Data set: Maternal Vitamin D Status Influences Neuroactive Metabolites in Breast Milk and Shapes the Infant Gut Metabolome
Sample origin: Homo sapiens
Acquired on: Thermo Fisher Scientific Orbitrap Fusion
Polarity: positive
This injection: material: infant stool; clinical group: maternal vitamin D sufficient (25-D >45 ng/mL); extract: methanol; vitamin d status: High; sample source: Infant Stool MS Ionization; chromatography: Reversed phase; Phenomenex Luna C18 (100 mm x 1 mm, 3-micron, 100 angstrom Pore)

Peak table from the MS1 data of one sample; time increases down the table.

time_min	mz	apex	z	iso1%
24.04	371.3007	5.8e4	1	27
24.05	129.0546	1.1e5	-	-
24.05	111.5220	2.9e4	-	-
24.08	374.2898	2.6e4	1	23
24.08	482.3237	2.0e4	-	-
24.09	124.0870	1.1e5	-	-
24.09	279.2318	5.2e4	1	20
24.09	321.2423	5.0e4	1	26
24.09	357.2788	2.3e4	1	36
24.10	297.2424	6.0e4	1	25
24.10	383.2038	4.8e4	1	24
24.10	361.2222	4.2e4	-	-
24.10	274.1882	1.9e4	-	-
24.12	371.3286	7.1e4	-	-
24.13	129.0546	1.1e5	-	-
24.13	284.9108	2.9e4	-	-
24.14	303.1805	2.0e4	-	-
24.16	331.2842	4.1e4	1	22
24.18	129.0546	1.1e5	-	-
24.20	112.0180	1.2e5	-	-
24.20	280.1624	6.1e4	-	-
24.20	174.9567	2.1e4	-	-
24.21	564.4263	2.7e4	-	-
24.21	393.3109	2.4e4	-	-
24.22	147.0652	8.6e4	-	-
24.22	209.0696	3.2e4	-	-
24.23	371.3005	6.3e4	-	-
24.25	205.0859	1.1e5	1	14
24.25	223.9884	6.8e4	-	-
24.25	301.1409	6.0e4	1	19
24.25	415.3165	2.6e4	-	-
24.25	341.1283	3.2e4	-	-
24.25	186.2216	3.1e4	-	-
24.31	129.0546	1.1e5	-	-
24.34	434.3011	2.0e4	-	-
24.35	305.2474	8.5e4	1	22
24.35	327.2713	3.3e4	-	-
24.35	588.2927	3.1e4	-	-
24.35	344.2279	2.1e4	-	-
24.35	587.2854	1.9e4	-	-
24.36	644.5890	2.6e4	-	-
24.38	100.5100	5.9e4	-	-
24.44	129.0546	1.1e5	-	-
24.44	184.0015	2.3e4	-	-
24.44	470.2284	2.2e4	-	-
24.44	136.0216	1.4e5	-	-
24.47	129.0546	1.1e5	-	-
24.48	112.0180	1.3e5	-	-
24.49	124.0869	1.2e5	-	-
24.49	371.3292	5.6e4	-	-
24.49	459.3465	5.1e4	1	32
24.49	327.2506	2.6e4	1	22
24.49	305.2685	2.4e4	-	-
24.49	165.9829	2.1e4	-	-
24.51	136.0216	1.4e5	-	-
24.52	469.2250	7.6e4	-	-
24.53	341.2663	2.0e4	-	-
24.54	434.3010	2.0e4	-	-
24.58	371.3396	2.1e4	-	-
24.60	112.0180	1.1e5	-	-
24.60	309.6581	2.4e4	-	-
24.60	546.3523	1.9e4	-	-
24.61	311.1623	9.3e4	-	-
24.61	371.3286	5.9e4	-	-
24.62	312.1600	3.7e4	-	-
24.62	281.6627	1.8e4	2	44
24.63	129.0546	1.1e5	-	-
24.63	310.1620	2.7e4	2	31
24.64	321.2423	1.0e5	1	21
24.64	311.6640	3.5e4	-	-
24.66	136.0216	1.3e5	-	-
24.68	147.0652	8.3e4	-	-
24.68	371.3004	5.5e4	1	18
24.68	306.2508	2.4e4	-	-
24.69	129.0546	1.0e5	-	-
24.71	305.2474	9.2e4	-	-
24.72	124.0870	1.1e5	-	-
24.72	440.7819	1.9e4	2	58
24.72	371.3005	5.2e4	-	-
24.75	129.0546	9.9e4	-	-
24.78	540.4979	1.8e4	-	-
24.80	396.2192	3.0e4	-	-
24.81	283.2458	3.6e4	1	26
24.81	283.2437	2.6e4	-	-
24.81	283.2855	2.1e4	-	-
24.83	248.2453	1.0e5	-	-
24.83	241.2162	7.6e4	1	17
24.83	177.1638	6.6e4	-	-
24.83	223.2056	4.4e4	-	-
24.83	284.2564	3.7e4	-	-
24.83	508.3543	3.0e4	1	33
24.83	185.1900	2.3e4	-	-
24.83	286.2730	1.8e4	-	-
24.83	171.1380	9.1e4	1	13
24.83	371.3282	6.3e4	-	-
24.83	118.0863	2.5e4	-	-
24.84	163.1481	6.8e4	1	14
24.84	153.1274	6.5e4	-	-
24.84	623.5205	5.4e4	1	49
24.84	318.3001	4.2e4	-	-
